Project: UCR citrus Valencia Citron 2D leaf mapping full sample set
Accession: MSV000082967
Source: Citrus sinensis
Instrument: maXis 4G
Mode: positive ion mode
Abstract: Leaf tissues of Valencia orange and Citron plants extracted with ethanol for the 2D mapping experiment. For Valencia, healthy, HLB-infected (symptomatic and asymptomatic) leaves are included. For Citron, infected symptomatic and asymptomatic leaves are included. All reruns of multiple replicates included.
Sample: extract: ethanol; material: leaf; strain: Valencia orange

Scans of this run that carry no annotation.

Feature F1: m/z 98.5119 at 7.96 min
m/z abundance
87.0030 100
96.0084 31
86.9154 9
89.0083 9
82.9958 7
89.9652 5

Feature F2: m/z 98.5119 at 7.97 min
m/z abundance
87.0049 100
96.0089 80
77.9994 23
82.9950 10
89.9594 6

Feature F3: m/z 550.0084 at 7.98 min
m/z abundance
526.9911 100
527.4973 29
470.9913 23
527.9934 21
530.9910 19
115.9574 15
491.7514 15
508.0829 14
475.7166 14
133.9788 14
391.8004 13
453.9467 12
528.0353 12
473.8231 12

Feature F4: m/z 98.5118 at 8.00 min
m/z abundance
87.0026 100
96.0076 50
77.9988 13
95.0112 6
82.9954 5

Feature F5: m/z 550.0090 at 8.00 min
m/z abundance
526.9941 100
527.5026 19
470.9819 19
133.9682 15
245.9290 14
444.3304 14
207.8819 14
250.8958 14
465.3986 13
95.0115 12
427.9412 12
440.8567 12
478.7906 12
257.0892 11

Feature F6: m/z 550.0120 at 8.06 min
m/z abundance
526.9907 100
527.4933 16
526.0005 14
471.4898 11
296.9684 10
510.5042 10
453.9568 9
510.4373 9
537.9882 9
538.5168 9
518.4883 8
389.3639 8
503.8222 8
95.0105 8

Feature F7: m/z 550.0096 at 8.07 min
m/z abundance
526.9935 100
430.1672 15
460.0266 15
247.9305 14
528.0469 13
526.0006 13
525.9811 12
439.3245 12
369.9374 12
376.2686 11
379.1819 11
387.0158 11
175.9905 10
359.3578 10

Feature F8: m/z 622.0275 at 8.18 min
m/z abundance
622.0276 100
289.9121 15
366.2236 14
243.9358 14
252.0655 13
379.9244 13
502.7924 11
413.9688 11
558.0216 11
191.9948 11
244.8804 11
279.0526 11
485.3206 11
231.0517 10

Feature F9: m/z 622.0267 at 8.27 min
m/z abundance
622.0288 100
478.0298 14
475.9821 13
240.0993 11
473.8300 11
540.0059 11
603.4621 10
331.9518 9
331.7827 9
356.6964 9
582.4783 9
205.9267 9
540.1229 9
561.2230 8

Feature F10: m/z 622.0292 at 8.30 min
m/z abundance
622.0270 100
227.8788 16
227.9283 13
270.9858 13
514.8557 13
246.9163 12
546.8168 12
427.8224 11
376.8419 10
302.0533 10
473.7651 10
566.4281 10
283.9554 9
326.8694 9

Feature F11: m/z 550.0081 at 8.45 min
m/z abundance
526.9880 100
133.9704 31
518.2350 18
508.7826 17
470.9857 15
286.7841 15
496.7314 14
481.4276 14
471.4886 13
183.0557 13
197.8893 13
447.2272 13
229.9211 12
528.4944 12

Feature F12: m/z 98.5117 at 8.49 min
m/z abundance
87.0035 100
96.0100 94
81.9977 8
90.9482 7
86.9729 6

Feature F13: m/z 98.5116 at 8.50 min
m/z abundance
87.0036 100
96.0089 56
90.9511 14
95.0109 10
82.9939 9
77.9977 9
89.9639 7

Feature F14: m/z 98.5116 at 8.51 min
m/z abundance
87.0039 100
96.0096 39
86.0053 13
77.0024 8
77.9982 6
90.9463 6
89.9370 5

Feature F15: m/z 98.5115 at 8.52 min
m/z abundance
87.0033 100
96.0087 54
90.9454 9
95.0149 7
77.9980 6

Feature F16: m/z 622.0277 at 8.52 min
m/z abundance
622.0359 100
576.1558 19
515.8058 13
540.0021 12
232.9222 11
455.9845 11
338.1543 11
413.9719 11
469.0090 11
344.9807 11
533.7430 11
581.6132 11
177.0529 10
590.1959 10

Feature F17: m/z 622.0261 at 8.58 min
m/z abundance
622.0340 100
363.8716 10
221.1212 10
168.0996 8
526.7437 8
351.9560 7
540.0124 7
209.9030 7
513.2990 7
179.0723 6
204.9740 6
283.7948 6
399.7374 6
444.2609 6

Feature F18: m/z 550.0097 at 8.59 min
m/z abundance
526.9981 100
115.9597 24
527.4841 23
185.9432 16
256.9697 15
276.7906 15
522.5666 14
500.7074 13
465.3689 13
486.9490 12
249.0000 11
478.4283 11
519.0160 11
505.8349 11

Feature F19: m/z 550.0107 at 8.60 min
m/z abundance
526.9938 100
413.0088 20
360.7836 19
412.8267 18
377.3751 18
489.5689 18
131.9822 17
375.1871 17
498.5507 15
324.8565 15
527.9991 15
506.2482 14
306.9294 14
392.8987 14

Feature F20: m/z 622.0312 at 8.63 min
m/z abundance
622.0283 100
393.9608 17
335.3638 15
182.9889 14
460.9242 13
185.0213 13
564.4379 12
252.9334 11
287.9367 11
345.2516 11
477.0115 11
601.9865 11
170.9690 10
401.2888 10

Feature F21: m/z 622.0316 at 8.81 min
m/z abundance
622.0317 100
329.9525 12
590.4335 12
468.7530 11
368.8507 10
210.9216 10
391.9727 9
472.9832 9
230.9173 9
121.1003 9
307.0757 9
458.0023 9
540.0066 9
148.9964 8

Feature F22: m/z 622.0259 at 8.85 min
m/z abundance
622.0306 100
540.0084 19
541.0046 18
380.3841 17
349.9631 16
494.4176 13
297.1240 11
612.1729 11
164.0211 11
447.3615 11
586.8594 11
210.8651 9
477.9855 9
444.7776 9

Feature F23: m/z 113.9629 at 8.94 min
m/z abundance
113.9625 100
91.0015 42
90.9451 25
100.9411 13
92.0039 8
104.0098 6
101.0023 6
81.9960 5
102.0101 5
107.9413 4
89.9613 4
100.0236 3
100.1205 2

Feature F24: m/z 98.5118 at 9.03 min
m/z abundance
87.0027 100
96.0072 45
95.0093 12
90.9479 6

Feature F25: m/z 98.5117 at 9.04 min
m/z abundance
87.0047 100
96.0064 37
77.9978 7
95.0120 7

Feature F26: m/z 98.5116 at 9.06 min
m/z abundance
87.0037 100
96.0099 59
77.9971 24
86.0043 17
97.0102 10
90.9421 6

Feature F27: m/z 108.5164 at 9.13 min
m/z abundance
87.0048 100
96.0111 43
98.0130 22
90.9469 12
100.0253 11
82.9958 10
86.0085 9
80.0501 8

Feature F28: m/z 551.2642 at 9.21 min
m/z abundance
551.2631 100
526.9827 22
533.2587 20
528.0000 15
133.9713 14
251.1565 14
549.2581 14
115.9591 12
121.9555 11
530.9918 11
534.2656 10
479.2527 10
421.2006 9
446.1971 9

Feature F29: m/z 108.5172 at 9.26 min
m/z abundance
87.0027 100
96.0093 58
77.9936 26
86.0076 16
97.0106 12
97.9454 7
99.9475 7
95.0526 5

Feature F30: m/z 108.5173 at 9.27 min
m/z abundance
87.0033 100
77.9967 43
98.9490 29
98.0130 19
76.9972 15
95.0121 13
96.0096 12
97.9531 12
100.9407 11

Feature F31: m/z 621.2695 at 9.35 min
m/z abundance
621.2716 100
547.2448 19
521.2501 18
519.2425 17
474.2003 12
593.2831 11
461.1980 11
549.2525 9
444.2347 8
433.2081 8
432.1840 8
548.2373 7
448.2193 7
493.2610 7

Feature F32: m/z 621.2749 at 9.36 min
m/z abundance
621.2690 100
519.2372 18
520.2387 12
547.2526 12
593.2900 11
521.2578 9
431.2150 9
505.2202 9
547.2347 9
434.2174 8
474.2010 8
540.0102 8
280.9240 7
462.2019 7

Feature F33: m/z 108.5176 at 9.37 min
m/z abundance
87.0038 100
96.0099 95
86.0050 25
82.9979 19
98.0135 14
90.9357 13
89.9698 11
88.9546 9
90.9033 9
80.9380 9

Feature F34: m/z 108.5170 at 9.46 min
m/z abundance
87.0046 100
96.0104 29
86.0069 22
77.9994 21
98.0140 12
99.0085 10
97.9836 9
105.0127 8
95.9938 6
98.9420 6

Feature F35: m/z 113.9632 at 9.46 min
m/z abundance
90.9468 100
113.9632 72
91.9982 37
100.0046 33
91.0014 27
93.0049 23
81.9971 22
103.9975 19
101.0052 17
102.0046 17
103.0106 17
86.9938 15
100.9454 15
99.9384 12

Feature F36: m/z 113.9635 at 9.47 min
m/z abundance
113.9638 100
91.0012 62
90.9473 30
104.0085 27
92.0001 24
100.0061 12
103.0107 11
100.9433 8
102.0101 8
101.0026 7
107.9612 6
102.9439 5
99.0009 5

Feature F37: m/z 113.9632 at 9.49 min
m/z abundance
113.9628 100
90.9473 44
100.0061 31
91.0007 28
100.9421 27
81.9959 25
91.9976 23
109.9593 16
103.0077 13
102.0089 13
93.0153 12
101.0057 12
107.9398 11
89.9500 10

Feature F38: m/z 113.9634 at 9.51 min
m/z abundance
113.9626 100
91.0011 83
90.9482 51
91.9997 39
100.0048 22
92.9985 13
108.9587 12
100.9410 12
95.0043 7
81.9961 7
102.0122 7
103.0088 5

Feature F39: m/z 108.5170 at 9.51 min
m/z abundance
87.0046 100
86.0075 51
98.0141 37
88.0034 29
77.9993 25
96.0048 18
107.0155 18
99.9477 16
95.0083 14
98.9525 12

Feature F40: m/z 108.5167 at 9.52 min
m/z abundance
87.0042 100
96.0089 46
77.9987 37
98.9445 26
86.0079 24
95.0119 24
99.9487 15
98.0129 15
99.0101 10
105.0144 10
90.9459 9
90.9010 7
81.9946 5
80.9383 4

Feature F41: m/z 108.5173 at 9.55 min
m/z abundance
96.0089 100
87.0038 67
98.9473 27
90.9532 22
80.9361 21

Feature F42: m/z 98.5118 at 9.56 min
m/z abundance
87.0041 100
96.0064 40
90.0033 26
87.0307 19
77.9990 18
89.9645 18
90.9445 7

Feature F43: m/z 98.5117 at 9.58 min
m/z abundance
87.0037 100
96.0087 69
77.9971 15
86.0073 14
95.0118 12
82.9939 11

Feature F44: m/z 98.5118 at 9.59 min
m/z abundance
87.0024 100
96.0084 54
88.0226 12
95.0090 10
90.9459 6

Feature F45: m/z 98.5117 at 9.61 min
m/z abundance
96.0088 100
87.0046 92
97.0085 53
77.9979 24

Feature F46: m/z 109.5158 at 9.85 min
m/z abundance
87.0042 100
96.0091 44
98.0115 24
77.9979 16
98.9505 14
88.0042 10
78.9959 9
77.0009 9
80.9318 8
97.0060 8
100.9521 7
99.0136 6

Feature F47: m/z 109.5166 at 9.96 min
m/z abundance
87.0036 100
96.0090 94
77.9957 14
100.9492 14
90.9886 13
80.9381 11
100.9357 10
86.0178 9
88.0022 8
99.0158 8
98.9380 5

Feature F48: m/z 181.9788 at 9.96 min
m/z abundance
159.9674 100
141.9210 18
140.9679 13
97.9677 12
176.9804 11
148.9750 11
177.9659 11
139.9202 10
175.9860 10
118.9059 10
159.9364 10
153.9610 8
181.9794 8
114.9796 7

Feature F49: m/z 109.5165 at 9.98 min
m/z abundance
96.0098 100
87.0042 80
98.0111 27
97.0088 24
83.0040 22
86.0059 14
98.9481 12
104.0168 12

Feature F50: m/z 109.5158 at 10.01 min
m/z abundance
87.0041 100
96.0088 61
98.0139 26
99.0133 14
98.9499 13
86.0069 10

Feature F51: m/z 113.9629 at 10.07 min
m/z abundance
91.0004 100
101.0023 51
113.9640 30
103.0086 28
100.0065 25
92.0040 17
81.9967 15
90.9557 13
91.9592 12
102.8664 8
102.1265 6

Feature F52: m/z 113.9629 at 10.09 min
m/z abundance
91.0008 100
113.9644 54
91.9998 43
100.0087 15
90.0018 13
108.9593 13
98.9408 11
103.0163 8

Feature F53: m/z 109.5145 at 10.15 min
m/z abundance
87.0036 100
97.0092 20
88.0085 9
80.9382 8
106.0157 7
96.0077 7
98.0143 7
100.0830 7
87.1161 4

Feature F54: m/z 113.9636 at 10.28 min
m/z abundance
91.0015 100
113.9633 63
81.9950 24
103.0100 24
92.0014 23
102.0082 23
98.8923 12
99.0063 9
100.0067 8
89.9492 6

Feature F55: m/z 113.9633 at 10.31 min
m/z abundance
103.0092 100
91.0016 86
91.9978 79
90.9454 50
113.9670 44
100.0081 34
89.9997 23
101.9916 22
81.9974 17
108.9572 14

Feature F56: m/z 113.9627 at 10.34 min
m/z abundance
91.0022 100
100.0062 42
102.0097 37
82.9983 17
94.0039 17
89.9538 16
90.9464 14
104.0103 13
100.9412 12
113.9617 12
81.9955 12
83.0555 9

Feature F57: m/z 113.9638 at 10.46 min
m/z abundance
90.9997 100
81.9956 87
100.0092 53
91.9984 50
99.9457 49
103.0094 31
89.9551 28
104.9484 22
102.0040 20

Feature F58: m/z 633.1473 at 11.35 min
m/z abundance
633.1549 100
299.0617 9
209.0116 8
470.2260 8
225.0090 8
374.0853 8
544.0406 8
617.0806 8
255.1018 8
492.2173 8
309.2570 7
351.3235 7
283.0460 7
472.9860 7

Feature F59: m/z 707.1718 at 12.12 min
m/z abundance
707.1662 100
373.0855 6
371.1178 6
297.0819 6
168.0389 5
372.1087 5
207.0330 4
434.8878 4
645.9487 4
704.3939 4
431.0873 4
224.9985 4
515.8286 4
260.2465 4

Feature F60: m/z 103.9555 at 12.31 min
m/z abundance
102.0037 100

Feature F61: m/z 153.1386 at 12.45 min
m/z abundance
121.9655 100
153.1386 55
123.9643 47
131.9570 28
144.9831 27
146.9763 12
124.9526 8
145.9858 6
124.0825 6
133.9615 6
105.9534 5
110.0685 5
147.9838 5

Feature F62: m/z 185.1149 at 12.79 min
m/z abundance
185.1154 100
161.9651 12
172.9946 9
114.9550 9
132.9723 8
162.9972 8
148.9799 7
109.0656 7
171.9762 6
143.9626 4
173.9863 3

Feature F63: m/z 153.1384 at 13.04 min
m/z abundance
153.1384 100
146.9443 11

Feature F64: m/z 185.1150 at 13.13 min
m/z abundance
185.1140 100
162.9941 14
131.9655 10
145.0393 8
92.9481 7
140.9978 6
179.9806 6
139.0500 6
171.9788 6
144.9619 5
143.9339 5
163.9924 5
161.9716 4
132.9665 3

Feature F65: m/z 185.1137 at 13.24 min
m/z abundance
185.1149 100
162.9924 33
143.9574 18
161.9644 18
163.9568 10
179.9786 9
158.9709 8
123.9803 8
116.9447 7
139.9771 7
163.9855 7
165.9838 6
114.9520 6
159.9667 5

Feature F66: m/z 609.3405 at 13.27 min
m/z abundance
609.3414 100
607.0815 8
421.2002 7
607.3994 7
607.5371 7
296.8949 6
315.9017 6
607.0156 6
246.8267 5
596.7383 5
195.9715 5
443.1349 5
473.3771 5
563.5527 5

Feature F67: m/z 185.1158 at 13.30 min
m/z abundance
185.1140 100
163.9889 28
180.9928 11
162.9836 11
161.9716 7
160.9597 7
102.9607 6
141.9865 5
144.9586 5

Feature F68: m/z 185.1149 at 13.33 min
m/z abundance
185.1148 100
163.9917 24
172.9881 17
161.9714 16
117.9797 14
179.9867 14
125.0674 9
90.9785 7
140.9930 7
163.9663 6
115.9674 6
143.9536 6
162.9926 5

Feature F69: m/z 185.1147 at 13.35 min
m/z abundance
185.1155 100
163.9888 15
132.9654 11
161.9672 8
162.9910 7
143.9570 5
114.9542 5
173.9870 5

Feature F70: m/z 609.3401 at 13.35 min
m/z abundance
609.3389 100
607.3264 12
465.9998 9
331.8548 8
298.0518 7
364.8873 7
427.9773 6
602.0267 6
466.2060 5
477.3157 5
323.1471 5
316.9062 5
264.1726 4
463.2722 4

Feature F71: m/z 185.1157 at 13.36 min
m/z abundance
185.1140 100
161.9739 14
162.9937 14
163.9884 14
114.9551 8
139.0030 8
115.9653 7
139.9779 7
162.9428 7
175.0892 7
145.9555 6
133.9774 6
123.9710 5
143.9599 5

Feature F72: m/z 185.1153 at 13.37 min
m/z abundance
185.1126 100
161.9645 10
114.9575 10
173.0005 9
163.9686 6
116.9705 5
125.9428 5
130.9772 5
181.9690 5
162.0992 5
132.9630 5
179.9812 5
163.0000 4
97.9679 4

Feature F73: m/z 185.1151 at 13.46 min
m/z abundance
185.1156 100
162.9975 16
163.9996 9
133.9762 6
143.9584 6
173.9892 6
102.9486 5
84.9460 5
153.9829 5
161.9716 4
116.9739 3
163.9619 3

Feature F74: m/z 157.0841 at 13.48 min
m/z abundance
121.9654 100
123.9629 44
157.0822 34
133.9593 25
144.9833 23
145.9767 16
146.9825 16
135.9757 9
90.9748 8
115.9627 8
148.9758 8
134.9559 8
114.9813 6

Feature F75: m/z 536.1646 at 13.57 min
m/z abundance
519.1331 100
299.0652 79
536.1598 70
167.0551 54
505.1028 50
281.0527 48
267.0020 43
344.9725 37
225.0337 35
503.1058 34
300.0391 30
326.9799 30
355.0679 27
271.0983 26

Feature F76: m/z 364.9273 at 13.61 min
m/z abundance
364.9254 100
363.1779 15
277.9318 13
314.9537 12
123.0412 11
305.1101 11
363.0722 11
158.9661 10
280.9048 10
173.9852 9
235.1320 9
151.0967 8
271.0802 8
293.1107 8

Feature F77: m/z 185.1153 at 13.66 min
m/z abundance
185.1158 100
163.9916 13
161.9689 12
173.9891 9
115.9589 9
162.9971 9
137.9680 6
143.9585 5
92.9479 5
131.9605 5
173.9666 4
167.8662 4
180.0492 3

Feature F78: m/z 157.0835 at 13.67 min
m/z abundance
121.9654 100
123.9639 32
144.9851 30
157.0849 20
135.9887 15
133.9598 15
131.9594 11
122.9529 8
145.9849 8
151.1298 6
148.9525 4

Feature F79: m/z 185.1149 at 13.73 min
m/z abundance
185.1155 100
163.9891 12
173.9932 11
143.9593 8
162.9863 6
163.9620 6
122.9623 6
134.9644 5
161.9707 4
114.9536 4
141.9824 4
144.9601 3
125.0910 3

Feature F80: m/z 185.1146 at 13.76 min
m/z abundance
185.1158 100
161.9716 28
114.9566 12
162.9922 11
173.9835 8
121.9657 7
162.9467 7
115.9668 6
143.9620 6
171.9801 6
163.9837 6
117.9654 5
175.9791 3

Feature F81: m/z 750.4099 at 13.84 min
m/z abundance
709.3801 100
711.3774 41
710.3821 38
693.3473 25
712.3833 17
694.3540 14
219.0892 6
677.3226 6
709.2842 6
505.1904 5
471.1648 5
331.1418 5
489.1875 4
713.3918 4

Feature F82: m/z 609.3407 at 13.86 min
m/z abundance
609.3448 100
607.3136 7
593.6505 6
299.9257 5
164.9490 5
462.2083 5
275.0979 5
280.9461 5
391.2088 4
363.9117 4
589.4887 4
607.8402 4
221.0609 4
570.3608 4

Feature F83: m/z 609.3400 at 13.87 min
m/z abundance
609.3405 100
441.2394 5
607.4262 5
600.5453 4
185.1329 4
252.8405 4
607.3222 4
466.9692 3
392.0220 3
567.9754 3
123.9379 3
422.8004 3
288.8841 3
296.9055 3

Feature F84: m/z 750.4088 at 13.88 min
m/z abundance
709.3840 100
710.3884 51
711.3859 47
712.3847 19
693.3497 11
331.1439 5
695.3478 5
694.3595 4

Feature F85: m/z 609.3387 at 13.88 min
m/z abundance
609.3427 100
136.0452 6
606.9028 5
440.4557 5
387.3868 4
607.6232 4
196.1041 4
170.0331 4
431.1818 3
190.0134 3
324.2870 3
553.2836 3
421.2357 2
607.3227 2

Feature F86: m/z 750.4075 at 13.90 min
m/z abundance
709.3824 100
711.3824 42
710.3867 38
712.3833 15
693.3548 12
695.3524 5

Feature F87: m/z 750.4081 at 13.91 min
m/z abundance
709.3809 100
710.3826 46
711.3815 37
712.3863 14
693.3499 12
487.1819 5
694.3521 5
695.3467 4

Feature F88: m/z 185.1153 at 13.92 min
m/z abundance
185.1141 100
163.9880 28
162.9904 23
161.9639 9
172.9851 9
145.9550 7
116.9729 6
114.9517 5
148.9586 4

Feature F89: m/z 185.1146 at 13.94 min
m/z abundance
185.1158 100
162.9944 6
163.9875 6
148.9568 5
161.9711 5
87.9755 4
173.9893 4
135.9798 4
124.0765 3
140.9904 3

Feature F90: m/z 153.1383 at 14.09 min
m/z abundance
153.1393 100
125.0989 10
94.0297 8

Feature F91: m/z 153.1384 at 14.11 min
m/z abundance
153.1374 100
129.5184 10
124.0844 5
